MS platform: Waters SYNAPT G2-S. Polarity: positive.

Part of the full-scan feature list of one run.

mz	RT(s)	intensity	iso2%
139.964	336	1.9e2	-
194.118	341	1.4e3	-
270.908	341	7.0e2	-
140.991	341	5.3e2	-
365.106	341	5.0e2	-
177.902	341	4.4e2	-
287.919	341	4.4e2	-
213.111	341	3.7e2	-
292.858	341	2.7e2	-
192.921	341	2.4e2	-
297.165	345	5.6e2	-
137.965	345	4.9e2	-
251.904	345	4.4e2	-
714.533	345	4.3e2	-
647.834	345	4.2e2	-
108.961	345	3.8e2	-
267.134	345	3.4e2	-
391.494	345	3.1e2	-
755.110	348	7.0e2	-
331.208	353	1.6e3	-
225.911	353	3.7e2	-
715.032	356	1.3e3	-
383.195	356	7.3e2	-
701.389	361	9.0e2	-
184.885	370	1.2e3	-
273.167	373	1.2e3	-
177.113	373	9.2e2	-
810.191	377	1.2e3	-
778.531	382	1.3e3	-
239.089	382	8.9e2	-
125.986	382	8.6e2	-
367.194	385	1.0e3	-
185.115	385	9.8e2	-
479.332	390	8.5e2	-
233.079	394	1.6e3	-
623.503	394	1.6e3	-
802.530	394	1.4e3	-
703.572	394	1.1e3	-
235.131	406	8.6e2	-
191.105	406	6.7e2	-
215.889	411	5.9e2	-
251.126	415	1.5e3	-
525.280	415	1.3e3	-
625.515	415	1.1e3	-
156.890	415	6.7e2	-
269.190	423	1.4e3	-
403.753	423	6.8e2	-
197.132	428	1.5e3	-
477.281	428	1.3e3	-
500.379	428	1.2e3	-
215.143	428	1.1e3	-
161.097	428	9.2e2	-
165.128	428	6.6e2	-
363.179	435	1.6e3	-
830.570	435	1.4e3	-
303.156	435	1.4e3	-
486.262	435	1.2e3	-
241.159	435	1.2e3	-
417.226	435	1.1e3	-
321.168	435	8.1e2	-
287.200	435	7.3e2	-
203.143	435	7.1e2	-
387.273	440	1.4e3	-
395.293	440	1.4e3	-
393.224	440	1.1e3	-
163.111	440	1.1e3	-
510.290	440	9.6e2	-
305.172	444	1.6e3	-
533.324	444	1.5e3	-
275.128	444	1.4e3	-
563.230	444	1.4e3	-
259.616	444	1.4e3	-
518.225	444	1.3e3	-
352.157	444	1.3e3	-
544.183	444	1.2e3	-
628.249	444	1.2e3	-
258.596	444	1.1e3	-
481.240	444	1.1e3	-
622.233	444	1.1e3	-
181.102	444	1.0e3	-
237.164	444	9.7e2	-
103.956	444	7.3e2	-
142.078	449	1.6e3	-
557.251	449	1.4e3	-
178.078	449	1.3e3	-
195.117	449	1.3e3	-
536.196	449	1.3e3	-
301.075	449	1.2e3	-
253.195	449	1.1e3	-
832.592	453	1.5e3	-
237.149	453	1.4e3	-
504.271	453	1.2e3	-
194.118	453	7.7e2	-
762.595	457	1.5e3	-
247.132	457	1.4e3	-
718.533	457	1.1e3	-
275.162	457	7.7e2	-
399.324	461	1.2e3	-
319.191	461	8.9e2	-
143.981	461	6.6e2	-
